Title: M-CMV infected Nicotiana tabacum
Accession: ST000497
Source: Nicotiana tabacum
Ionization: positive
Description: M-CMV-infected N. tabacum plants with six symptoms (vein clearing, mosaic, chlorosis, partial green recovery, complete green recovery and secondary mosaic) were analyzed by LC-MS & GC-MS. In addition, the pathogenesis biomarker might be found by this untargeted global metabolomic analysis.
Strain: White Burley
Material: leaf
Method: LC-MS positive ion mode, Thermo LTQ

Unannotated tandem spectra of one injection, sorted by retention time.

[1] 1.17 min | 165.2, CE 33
m=133.0;h=9999
m=107.0;h=4336
m=106.0;h=2027
m=132.1;h=1855
m=131.0;h=1148
m=121.1;h=893
m=84.9;h=603
m=83.9;h=562
m=134.1;h=504
m=119.8;h=359
m=95.0;h=241

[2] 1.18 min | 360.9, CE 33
m=163.2;h=9999
m=344.0;h=6616
m=324.2;h=3615
m=342.2;h=3510
m=324.8;h=3498
m=219.1;h=3313
m=315.1;h=2732
m=316.2;h=1745
m=343.1;h=1589
m=199.0;h=1299
m=198.0;h=785
m=162.1;h=723
m=325.7;h=710
m=318.3;h=698
m=332.1;h=671
m=298.1;h=620
m=314.3;h=567
m=287.1;h=541
m=333.3;h=463
m=300.1;h=456
m=336.3;h=456
m=185.0;h=442
m=327.7;h=411
m=286.2;h=390
m=290.3;h=371
m=262.9;h=345
m=214.8;h=343
m=281.1;h=343
m=313.1;h=342
m=173.0;h=331
m=322.2;h=330
m=199.9;h=326
m=238.9;h=316
m=326.4;h=316
m=269.1;h=300
m=213.2;h=262

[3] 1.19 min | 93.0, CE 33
m=92.8;h=9999
m=74.8;h=790
m=65.0;h=116

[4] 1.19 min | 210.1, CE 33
m=192.9;h=9999
m=175.0;h=534

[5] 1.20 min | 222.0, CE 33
m=186.8;h=9999
m=205.1;h=1417
m=204.1;h=1204
m=169.0;h=1107
m=113.0;h=934

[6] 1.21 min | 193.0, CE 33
m=175.0;h=9999
m=147.0;h=782

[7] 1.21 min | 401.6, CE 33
m=385.3;h=9999
m=383.3;h=9169
m=301.4;h=8525
m=384.3;h=7948
m=370.5;h=7543
m=382.3;h=7441
m=210.1;h=6908
m=306.3;h=6825
m=251.1;h=5366
m=174.9;h=5239
m=311.5;h=5082
m=205.0;h=4853
m=366.4;h=3364
m=216.1;h=3286
m=284.5;h=3181
m=295.0;h=3130
m=286.1;h=2790
m=141.1;h=2744
m=355.2;h=2739
m=298.9;h=2477
m=268.7;h=2434
m=312.9;h=2423
m=193.0;h=2394
m=163.1;h=2330
m=340.8;h=2330
m=339.5;h=2195
m=244.4;h=2030
m=270.2;h=1876
m=147.1;h=1841
m=351.1;h=1835
m=292.3;h=1784
m=215.0;h=1723
m=307.0;h=1606
m=348.6;h=1587
m=328.3;h=1505
m=217.3;h=1487

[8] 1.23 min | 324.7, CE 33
m=292.1;h=9999
m=163.1;h=4848
m=305.7;h=3134
m=306.6;h=2741
m=307.3;h=1737
m=288.6;h=1642
m=287.8;h=758
m=132.0;h=559
m=280.2;h=511
m=293.1;h=459
m=278.2;h=372
m=310.2;h=336
m=222.3;h=334
m=162.1;h=328
m=263.2;h=299
m=227.0;h=279
m=192.1;h=271
m=279.4;h=262
m=219.1;h=258
m=99.9;h=247
m=247.3;h=241
m=309.3;h=231
m=317.9;h=226
m=239.3;h=219
m=304.7;h=205

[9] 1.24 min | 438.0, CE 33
m=394.0;h=9999

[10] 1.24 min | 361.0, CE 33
m=163.2;h=9999
m=324.8;h=5229
m=342.3;h=1637
m=343.1;h=1349
m=344.0;h=1117
m=168.0;h=692
m=265.2;h=684
m=323.5;h=600
m=350.9;h=441
m=230.0;h=408
m=164.1;h=401
m=314.2;h=400
m=337.9;h=399
m=227.8;h=391
m=317.1;h=362
m=288.7;h=330
m=329.1;h=316
m=198.2;h=310
m=200.2;h=303
m=212.9;h=300
m=166.5;h=285
m=221.1;h=266
m=264.1;h=260
m=214.9;h=247
m=280.3;h=246
m=333.3;h=237
m=307.1;h=237
m=146.9;h=224
m=165.2;h=223
m=173.1;h=221
m=304.0;h=212

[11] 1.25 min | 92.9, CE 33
m=74.8;h=9999
m=73.7;h=7336

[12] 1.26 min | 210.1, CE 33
m=192.8;h=9999
m=174.9;h=531
